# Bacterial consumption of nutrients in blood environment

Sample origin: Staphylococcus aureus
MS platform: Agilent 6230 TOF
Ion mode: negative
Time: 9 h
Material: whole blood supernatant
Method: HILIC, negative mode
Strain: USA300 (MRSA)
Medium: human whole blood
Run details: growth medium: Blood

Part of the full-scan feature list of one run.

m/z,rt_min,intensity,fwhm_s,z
130.957,0.38,4.7e4,23,-
271.983,0.71,8.4e4,4,-
399.947,0.71,3.5e4,8,-
203.000,0.73,4.9e5,14,1
452.059,0.73,1.6e5,7,1
204.984,0.73,1.0e5,14,1
647.339,0.73,8.6e4,14,-
520.166,0.73,7.5e4,13,1
217.014,0.73,6.7e4,4,-
307.049,0.73,6.6e4,19,1
215.003,0.73,4.2e4,13,-
187.005,0.75,1.6e7,7,1
172.990,0.75,1.4e6,8,1
504.172,0.75,5.7e5,15,1
1108.008,0.75,4.6e5,15,1
397.002,0.75,2.2e5,7,1
245.047,0.75,2.0e5,6,-
490.156,0.75,1.5e5,15,1
375.020,0.75,1.4e5,6,1
362.966,0.75,1.4e5,15,1
392.046,0.75,1.3e5,6,1
199.005,0.75,1.2e5,7,1
244.906,0.75,1.1e5,6,1
220.942,0.75,7.2e4,12,-
213.013,0.75,6.6e4,7,-
222.940,0.75,5.4e4,12,-
412.979,0.75,4.5e4,8,-
107.049,0.75,4.1e4,7,-
1093.992,0.75,4.1e4,15,1
273.006,0.75,4.1e4,13,-
382.988,0.75,3.6e4,7,1
266.962,0.75,3.5e4,6,-
254.989,0.75,3.3e4,4,-
212.001,0.76,3.8e5,6,-
230.011,0.76,1.2e5,7,-
512.267,0.76,9.3e4,8,1
369.171,0.76,7.3e4,7,1
367.157,0.76,5.2e4,7,1
421.998,0.76,5.2e4,6,1
510.252,0.76,4.2e4,12,1
455.245,0.76,3.8e4,6,1
498.097,0.76,3.7e4,5,-
529.167,0.76,3.6e4,14,1
498.006,0.78,3.8e4,10,-
496.008,0.78,3.5e4,11,1
124.923,0.81,2.2e5,11,1
178.841,0.81,1.2e5,9,1
887.490,0.81,3.7e4,15,-
78.918,0.83,7.9e5,12,-
80.916,0.83,7.8e5,12,-
396.083,0.83,1.7e5,10,-
254.879,0.83,7.5e4,8,-
999.919,0.83,6.7e4,10,1
473.281,0.83,4.7e4,10,-
288.914,0.83,4.2e4,10,-
539.253,0.83,3.7e4,7,1
398.081,0.85,1.8e5,10,1
290.911,0.85,4.3e4,10,-
243.754,0.86,5.8e4,24,-
485.281,0.86,5.4e4,7,1
397.077,0.86,4.5e4,8,-
648.342,0.86,4.1e4,14,1
190.002,0.88,5.5e4,10,-
361.021,0.95,6.4e4,4,-
781.490,0.95,5.7e4,4,-
315.126,0.95,4.1e4,9,-
573.443,0.96,8.8e4,5,-
783.505,0.96,6.6e4,5,1
576.460,0.96,4.6e4,9,-
727.442,0.96,4.6e4,5,-
209.807,0.96,3.5e4,6,-
595.491,0.98,4.5e5,6,1
593.474,0.98,3.8e5,6,1
675.412,0.98,2.8e5,6,1
539.428,0.98,2.7e5,5,1
537.412,0.98,2.1e5,5,1
619.352,0.98,1.8e5,6,1
673.400,0.98,1.8e5,6,1
591.458,0.98,1.4e5,7,1
547.292,0.98,1.2e5,5,1
545.280,0.98,1.2e5,5,1
465.353,0.98,1.2e5,4,-
463.340,0.98,1.1e5,7,1
503.340,0.98,1.1e5,8,-
501.333,0.98,1.1e5,5,-
617.340,0.98,1.0e5,6,1
527.265,0.98,9.7e4,6,1
567.456,0.98,9.5e4,6,1
655.388,0.98,9.1e4,7,1
529.275,0.98,9.0e4,11,1
467.367,0.98,8.9e4,7,1
657.398,0.98,8.5e4,8,1
557.435,0.98,8.5e4,7,1
499.320,0.98,8.4e4,6,1
631.451,0.98,8.3e4,5,-
543.272,0.98,8.2e4,5,-
461.334,0.98,8.1e4,4,-
529.355,0.98,7.8e4,6,1
671.386,0.98,7.5e4,6,1
445.326,0.98,7.4e4,6,-
